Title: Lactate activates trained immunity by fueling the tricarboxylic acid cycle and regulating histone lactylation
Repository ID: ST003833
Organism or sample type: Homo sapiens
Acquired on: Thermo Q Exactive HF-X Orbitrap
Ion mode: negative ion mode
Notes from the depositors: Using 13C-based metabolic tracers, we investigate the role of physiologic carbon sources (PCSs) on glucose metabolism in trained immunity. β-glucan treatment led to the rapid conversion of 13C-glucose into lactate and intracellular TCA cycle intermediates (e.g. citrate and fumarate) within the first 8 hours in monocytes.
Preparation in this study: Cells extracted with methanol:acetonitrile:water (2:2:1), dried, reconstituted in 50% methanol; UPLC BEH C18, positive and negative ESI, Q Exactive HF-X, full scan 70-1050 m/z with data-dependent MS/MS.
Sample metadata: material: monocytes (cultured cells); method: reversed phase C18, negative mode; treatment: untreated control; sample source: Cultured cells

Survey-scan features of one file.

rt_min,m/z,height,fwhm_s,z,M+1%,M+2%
8.61,623.4749,1.8e3,5,-,-,-
8.61,510.2831,1.8e3,5,-,-,-
8.62,430.2820,6.5e3,6,-,-,-
8.62,601.4888,5.1e3,6,-,-,-
8.62,395.2818,4.3e3,9,-,-,-
8.62,498.2693,3.5e3,4,-,-,-
8.62,502.2585,3.3e3,8,-,-,-
8.62,446.9072,3.1e3,33,-,-,-
8.62,587.2645,2.6e3,5,-,-,-
8.62,476.1594,2.2e3,15,-,-,-
8.62,444.2099,1.9e3,10,-,-,-
8.63,626.3135,7.1e3,4,-,-,-
8.63,408.1859,2.5e3,3,-,-,-
8.63,485.3282,2.2e3,6,-,-,-
8.63,647.5310,2.2e3,9,-,-,-
8.63,646.3009,3.8e3,4,-,-,-
8.63,438.2709,3.6e3,11,-,-,-
8.63,443.2063,3.2e3,5,-,-,-
8.63,393.2942,2.6e3,8,-,-,-
8.63,481.1859,1.8e3,10,-,-,-
8.64,571.2698,1.3e4,7,1,34,-
8.64,517.1300,9.2e3,4,1,37,-
8.64,575.4736,6.7e3,3,1,23,-
8.64,413.2490,5.9e3,27,-,-,-
8.64,492.9161,5.2e3,24,-,-,-
8.64,497.1759,4.7e3,3,-,-,-
8.64,610.2823,4.1e3,10,-,-,-
8.64,481.2475,3.8e3,29,-,-,-
8.64,471.2717,3.2e3,9,-,-,-
8.64,534.2845,3.2e3,4,-,-,-
8.64,458.9042,2.8e3,9,-,-,-
8.64,558.2477,2.5e3,2,-,-,-
8.64,542.8905,2.5e3,19,-,-,-
8.64,433.2814,2.2e3,13,-,-,-
8.64,599.4730,2.2e3,6,-,-,-
8.64,458.8797,2.2e3,13,-,-,-
8.64,403.1727,2.1e3,4,-,-,-
8.64,624.3550,2.1e3,6,-,-,-
8.64,560.9049,2.1e3,22,-,-,-
8.64,605.1883,2.0e3,28,-,-,-
8.64,588.2423,1.9e3,2,-,-,-
8.65,429.1879,9.2e3,4,1,30,-
8.65,495.2630,7.6e3,38,-,-,-
8.65,625.4904,6.2e3,4,1,44,-
8.65,641.4849,4.6e3,3,-,-,-
8.65,403.2500,3.1e3,8,-,-,-
8.65,396.8921,2.7e3,35,-,-,-
8.65,561.4579,2.5e3,4,-,-,-
8.65,614.2133,2.3e3,21,-,-,-
8.65,645.4590,2.0e3,3,-,-,-
8.65,459.2034,8.6e3,4,1,31,-
8.65,594.2858,7.2e3,8,1,42,-
8.65,436.9264,5.6e3,29,-,-,-
8.65,406.2311,3.7e3,10,-,-,-
8.65,451.1707,3.3e3,3,-,-,-
8.65,454.2280,2.7e3,3,-,-,-
8.65,519.1575,2.1e3,3,-,-,-
8.65,461.1349,2.0e3,40,-,-,-
8.65,492.2394,1.9e3,3,-,-,-
8.65,467.2266,1.8e3,3,-,-,-
8.66,449.1750,3.6e3,4,-,-,-
8.66,465.2202,3.6e3,3,-,-,-
8.66,401.1952,2.0e3,6,-,-,-
8.66,491.1619,1.9e3,2,-,-,-
8.67,429.2436,4.0e3,3,-,-,-
8.67,499.1909,1.1e4,3,1,30,-
8.67,404.2145,8.3e3,5,-,-,-
8.67,392.2567,5.5e3,17,-,-,-
8.67,568.2703,3.3e3,10,1,35,-
8.67,419.1980,3.1e3,12,-,-,-
8.67,570.2859,2.8e3,9,-,-,-
8.67,624.3189,2.6e3,8,-,-,-
8.67,607.1743,2.4e3,5,-,-,-
8.67,599.1173,2.4e3,2,-,-,-
8.67,489.1621,2.3e3,2,-,-,-
8.67,496.2655,2.1e3,13,-,-,-
8.67,629.1570,1.9e3,3,-,-,-
8.68,627.5062,1.0e4,3,1,44,-
8.68,404.2485,8.8e3,4,1,23,-
8.68,453.1859,8.1e3,2,1,28,-
8.68,453.2505,6.7e3,5,1,34,-
8.68,521.1731,6.3e3,3,-,-,-
8.68,574.2806,6.2e3,8,1,38,-
8.68,397.2190,6.0e3,6,-,-,-
8.68,443.2217,5.1e3,3,-,-,-
8.68,613.4904,4.6e3,4,1,57,-
8.68,567.1798,4.3e3,3,-,-,-
8.68,493.1798,4.2e3,3,-,-,-
8.68,561.1689,4.0e3,4,-,-,-
8.68,463.1409,3.3e3,3,-,-,-
8.68,589.1620,3.3e3,2,-,-,-
8.68,421.1751,3.2e3,3,-,-,-
8.68,414.9000,2.9e3,24,-,-,-
8.68,395.1534,2.7e3,2,-,-,-
8.68,450.2330,2.4e3,6,-,-,-
8.68,461.1696,2.3e3,6,-,-,-
8.68,531.1283,2.1e3,3,-,-,-
8.68,649.4901,2.0e3,5,-,-,-
8.68,475.2490,2.0e3,7,-,-,-
8.68,632.2880,2.0e3,6,-,-,-
